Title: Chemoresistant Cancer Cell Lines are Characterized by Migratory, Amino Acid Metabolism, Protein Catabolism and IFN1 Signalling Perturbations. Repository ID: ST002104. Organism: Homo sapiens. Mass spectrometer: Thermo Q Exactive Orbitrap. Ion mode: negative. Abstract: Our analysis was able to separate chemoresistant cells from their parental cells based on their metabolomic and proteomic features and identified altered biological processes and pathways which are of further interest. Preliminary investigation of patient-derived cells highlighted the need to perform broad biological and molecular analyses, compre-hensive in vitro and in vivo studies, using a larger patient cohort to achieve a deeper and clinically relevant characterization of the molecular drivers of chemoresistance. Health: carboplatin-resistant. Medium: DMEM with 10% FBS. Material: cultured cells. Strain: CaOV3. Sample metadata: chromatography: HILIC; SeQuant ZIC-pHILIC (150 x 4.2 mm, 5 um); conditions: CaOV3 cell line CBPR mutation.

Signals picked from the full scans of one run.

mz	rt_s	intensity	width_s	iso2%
145.9370	704	1.0e6	14	-
508.8345	704	6.6e5	5	-
441.8623	704	6.2e5	9	-
202.9523	704	5.9e5	21	-
205.8216	704	5.6e5	20	-
250.9220	704	1.0e6	17	-
738.7557	705	6.5e5	6	-
384.9344	706	7.3e5	5	-
180.9260	707	1.3e6	53	-
1014.6682	707	1.2e6	20	-
145.0876	707	9.9e5	5	-
159.8862	707	7.8e5	13	-
145.9787	707	5.8e5	27	-
300.9524	708	1.2e6	110	-
145.0825	708	8.1e5	9	-
295.7674	708	7.5e5	34	-
422.8116	709	3.2e6	23	-
145.0976	709	1.7e6	12	-
257.0640	709	1.0e6	26	-
162.9666	709	9.2e5	7	-
511.7441	709	8.7e5	21	-
127.8971	710	3.3e6	87	-
420.8137	710	1.9e6	23	-
462.9427	710	9.2e5	7	-
218.8278	710	8.0e5	11	-
771.7417	710	7.6e5	7	-
610.8217	710	7.3e5	9	-
286.8896	710	6.9e5	25	-
557.8402	710	6.4e5	6	-
243.0617	711	2.0e6	10	-
90.0275	712	2.5e6	41	-
145.0227	712	1.7e6	13	-
145.9383	712	1.1e6	5	-
294.8853	712	1.0e6	14	-
123.9064	712	8.1e5	15	-
145.9361	713	1.4e6	18	-
144.1725	713	1.3e6	17	-
389.9138	714	3.1e6	23	-
294.8893	714	8.9e5	11	-
251.0146	714	4.0e6	26	-
378.9229	714	1.2e6	17	-
92.0673	714	8.0e5	32	-
400.8440	714	6.3e5	10	-
145.0785	715	1.9e6	3	-
908.7844	715	1.3e6	15	-
340.9446	715	9.5e5	24	-
406.9160	715	7.3e5	11	-
207.0505	716	1.2e6	24	-
203.8437	716	9.8e5	15	-
313.9923	716	8.7e5	16	-
418.9524	717	3.5e6	22	-
335.8771	717	3.3e6	22	-
442.8951	717	3.2e6	21	-
313.0900	717	2.0e6	19	-
424.8098	717	1.9e6	23	-
335.0719	717	1.7e6	17	-
738.7561	717	8.6e5	10	-
243.9519	717	8.3e5	26	-
409.8859	717	7.2e5	12	-
409.9099	718	2.7e6	21	-
548.8614	718	1.1e6	15	-
524.9169	718	1.1e6	22	-
440.9607	718	1.0e6	21	-
167.0247	718	1.0e6	24	-
336.9314	719	3.7e6	23	-
356.9280	719	3.4e6	18	-
145.0238	719	2.5e6	5	-
590.8896	719	1.5e6	17	-
123.8979	719	8.4e5	8	-
356.9780	720	3.4e6	18	-
127.0399	720	2.7e6	25	-
357.0535	720	1.3e6	19	-
654.7859	720	1.1e6	16	-
484.9237	721	3.9e6	17	-
208.0279	721	1.6e6	23	-
128.0713	722	7.1e5	9	-
448.4156	723	8.0e5	19	-
123.9063	723	7.1e5	7	-
116.0838	723	1.3e6	10	-
568.9068	723	1.3e6	24	-
116.0561	723	1.2e6	6	-
201.0570	723	1.1e6	10	-
116.0610	723	1.0e6	12	-
495.9640	723	1.0e6	13	-
463.0181	723	8.6e5	18	-
652.7880	724	2.4e6	6	-
751.8576	724	6.2e5	6	-
437.4114	725	1.7e6	14	-
145.0974	725	1.5e6	12	-
459.4070	725	1.3e6	14	-
118.0756	725	1.2e6	14	-
179.0800	725	1.1e6	10	-
216.9701	725	9.5e5	71	-
682.3263	725	7.3e5	12	-
91.0284	725	5.7e5	33	-
406.4244	726	2.1e6	14	-
513.3284	726	1.4e6	11	-
116.0861	726	1.3e6	7	-
395.4340	726	1.0e6	9	-
649.3472	726	1.0e6	6	-
